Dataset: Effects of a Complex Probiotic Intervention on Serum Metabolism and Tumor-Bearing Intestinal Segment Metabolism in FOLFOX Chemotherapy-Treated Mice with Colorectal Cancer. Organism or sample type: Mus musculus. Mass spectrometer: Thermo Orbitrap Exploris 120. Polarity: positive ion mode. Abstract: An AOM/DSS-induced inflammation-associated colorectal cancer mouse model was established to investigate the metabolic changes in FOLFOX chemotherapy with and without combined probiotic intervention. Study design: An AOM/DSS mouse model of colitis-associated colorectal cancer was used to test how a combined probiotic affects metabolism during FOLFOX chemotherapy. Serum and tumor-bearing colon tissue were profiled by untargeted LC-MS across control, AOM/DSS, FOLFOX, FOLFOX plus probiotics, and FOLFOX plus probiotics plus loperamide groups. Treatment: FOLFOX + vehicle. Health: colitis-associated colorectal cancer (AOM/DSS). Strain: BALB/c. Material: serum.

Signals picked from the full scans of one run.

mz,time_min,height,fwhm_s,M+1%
277.103,4.41,1.4e5,5,-
577.764,4.41,1.3e5,6,59
288.167,4.41,9.3e4,5,-
144.928,4.41,5.2e4,38,-
278.106,4.41,4.7e4,90,-
156.068,4.42,1.7e5,11,-
255.134,4.42,6.2e4,16,-
404.175,4.43,7.7e4,6,-
712.831,4.45,8.0e5,4,74
662.307,4.45,4.3e5,3,73
874.891,4.45,1.8e5,3,90
225.124,4.45,1.3e5,11,-
332.193,4.45,1.3e5,10,-
723.822,4.45,1.1e5,3,-
337.172,4.46,2.6e5,13,-
341.173,4.46,1.1e5,3,-
511.257,4.46,1.1e5,3,-
149.129,4.48,3.6e5,4,-
405.162,4.48,8.5e4,4,-
110.071,4.49,1.7e6,15,-
591.768,4.50,8.1e4,3,-
783.334,4.52,3.7e5,3,77
794.325,4.52,2.1e5,4,78
791.847,4.52,2.1e5,4,78
200.041,4.52,5.0e4,34,-
233.150,4.54,1.4e6,3,11
156.070,4.54,2.2e5,10,-
740.358,4.54,1.7e5,3,71
805.850,4.54,1.5e5,3,34
790.882,4.54,7.7e4,3,102
861.385,4.55,1.4e6,4,89
831.860,4.55,1.4e6,4,87
839.846,4.55,3.3e5,3,79
91.208,4.55,2.9e5,3,-
842.850,4.55,2.8e5,3,73
870.428,4.55,2.4e5,3,68
872.377,4.55,2.4e5,3,75
581.920,4.55,2.2e5,2,80
850.837,4.55,1.4e5,3,84
386.124,4.55,1.1e5,14,-
430.162,4.55,1.1e5,8,-
402.098,4.55,9.3e4,13,-
853.840,4.55,8.8e4,3,-
143.082,4.55,8.7e4,80,-
318.129,4.55,8.5e4,63,-
205.118,4.55,7.8e4,16,-
297.022,4.55,6.4e4,12,-
239.187,4.55,5.2e4,55,-
280.091,4.55,5.2e4,6,-
295.150,4.55,5.1e4,15,-
263.038,4.55,5.1e4,11,-
770.345,4.57,1.9e6,4,77
781.336,4.57,4.1e5,4,71
359.125,4.57,2.5e5,15,-
156.069,4.57,2.3e5,19,-
281.048,4.57,2.2e5,15,-
375.099,4.57,1.5e5,17,-
789.325,4.57,1.0e5,4,79
288.087,4.57,8.1e4,34,-
170.083,4.57,7.5e4,50,-
446.136,4.57,6.4e4,12,-
307.150,4.57,5.5e4,21,-
883.896,4.58,2.6e5,2,-
815.857,4.58,1.5e5,5,73
178.059,4.58,1.3e5,31,-
798.341,4.58,1.3e5,5,100
818.335,4.58,9.8e4,5,79
971.928,4.58,8.8e4,12,-
266.173,4.58,8.7e4,45,-
1094.040,4.58,6.8e4,15,-
599.615,4.59,1.2e6,4,96
606.942,4.59,1.1e6,4,97
909.910,4.59,4.0e5,4,81
318.202,4.59,2.4e5,7,15
1092.920,4.59,2.3e5,31,88
937.149,4.59,1.3e5,2,-
917.897,4.59,1.2e5,3,70
253.202,4.59,6.3e4,68,-
612.600,4.59,5.8e4,3,-
848.395,4.60,5.6e5,4,84
1093.292,4.60,2.1e5,15,66
1090.792,4.60,1.6e5,33,-
1093.665,4.60,1.2e5,8,-
807.344,4.60,1.2e5,4,-
573.260,4.60,9.1e4,5,84
971.264,4.60,8.0e4,32,128
1095.292,4.60,6.6e4,9,109
1098.162,4.60,5.9e4,9,-
142.027,4.60,4.4e4,10,-
876.391,4.62,1.1e5,4,75
1095.416,4.62,1.0e5,16,71
1095.666,4.62,9.1e4,15,83
239.001,4.62,8.4e4,23,-
1094.164,4.62,6.6e4,11,104
316.979,4.62,5.6e4,16,-
252.157,4.62,5.5e4,40,-
170.102,4.62,4.9e4,50,-
184.073,4.63,3.0e6,8,5
304.162,4.63,7.7e5,8,12
884.388,4.63,6.2e5,3,80
262.051,4.63,3.9e5,8,-
895.380,4.63,2.0e5,5,98
1095.539,4.63,1.0e5,14,70
597.257,4.63,7.9e4,5,93
969.703,4.63,6.3e4,5,-
247.165,4.63,4.5e4,15,-
1092.417,4.64,1.3e5,11,-
1092.041,4.64,1.0e5,9,176
1091.167,4.64,9.6e4,26,-
971.375,4.64,9.5e4,28,-
206.055,4.64,9.4e4,7,-
1090.291,4.64,8.6e4,17,63
200.023,4.64,7.2e4,63,-
1097.788,4.64,5.5e4,7,123
1094.793,4.64,5.1e4,22,-
973.377,4.64,4.5e4,11,-
1092.670,4.65,2.1e5,32,-
1092.291,4.65,1.3e5,8,180
241.031,4.65,8.1e4,22,-
1098.537,4.65,5.8e4,11,-
276.155,4.67,4.2e5,9,10
124.087,4.67,3.0e5,54,-
1090.417,4.67,1.0e5,16,-
217.155,4.67,7.5e4,18,-
1090.165,4.67,6.2e4,11,-
1094.916,4.67,5.8e4,27,-
221.150,4.69,5.7e5,13,8
1090.667,4.69,1.3e5,19,-
1092.166,4.69,8.7e4,10,-
171.090,4.70,7.4e4,53,-
216.134,4.70,7.1e4,75,-
198.135,4.70,6.4e4,3,-
449.078,4.70,5.7e4,15,-
974.039,4.70,5.5e4,32,-
1091.416,4.70,4.7e4,20,152
876.737,4.70,4.5e4,8,-
293.171,4.70,4.4e4,18,-
375.224,4.72,5.3e5,2,-
427.095,4.72,2.8e5,17,19
95.060,4.72,1.2e5,62,-
156.090,4.72,6.4e4,15,-
586.926,4.72,6.0e4,3,-
183.149,4.72,5.4e4,58,-
876.839,4.72,4.9e4,4,-
642.326,4.73,1.6e5,5,103
370.074,4.73,9.1e4,17,-
82.053,4.73,7.5e4,56,-
142.035,4.73,6.5e4,66,-
1095.042,4.73,5.4e4,35,-
1090.039,4.73,5.1e4,12,-
613.159,4.74,1.2e5,17,24
399.145,4.74,1.1e5,29,-
172.108,4.74,6.7e4,16,-
184.082,4.74,5.0e4,17,-
266.197,4.74,4.4e4,21,-
110.071,4.76,2.1e6,43,6
242.642,4.76,1.1e6,3,23
484.277,4.76,1.7e5,4,-
289.140,4.76,1.2e5,23,-
204.147,4.76,8.2e4,15,-
974.150,4.76,5.5e4,27,-
1038.773,4.76,5.0e4,7,-
157.074,4.77,3.0e5,54,-
170.100,4.77,6.2e4,37,-
232.165,4.77,4.6e4,16,-
203.161,4.77,4.5e4,9,-
142.948,4.78,5.3e4,32,-
70.065,4.80,4.7e5,4,-
156.085,4.80,2.5e5,56,-
220.925,4.80,6.6e4,32,-
93.045,4.80,5.0e4,35,-
234.054,4.80,4.5e4,56,-
218.150,4.81,1.5e5,17,-
874.538,4.81,9.3e4,39,-
156.091,4.82,5.3e4,30,-
156.059,4.82,4.5e4,23,-
115.087,4.83,1.5e6,26,6
205.155,4.83,4.0e5,15,10
876.637,4.83,7.5e4,25,-
969.594,4.83,6.8e4,24,-
85.076,4.83,5.5e4,49,-
203.140,4.83,4.9e4,12,-
134.094,4.83,4.4e4,18,-
174.124,4.85,1.9e5,16,-
190.138,4.85,4.9e4,18,-
139.050,4.85,4.8e4,97,-
188.139,4.86,3.0e5,14,-
106.086,4.86,1.5e5,100,-
971.708,4.86,1.0e5,34,-
70.065,4.87,5.8e5,24,6
1095.790,4.87,7.3e4,23,-
175.135,4.87,7.2e4,4,-
1038.646,4.87,5.2e4,14,-
971.152,4.87,4.6e4,4,-
133.090,4.87,4.5e4,18,-
189.135,4.88,5.6e5,23,-
272.018,4.88,1.3e5,40,-
1090.917,4.88,1.2e5,17,-
874.738,4.88,8.9e4,21,-
253.096,4.88,5.3e4,27,-
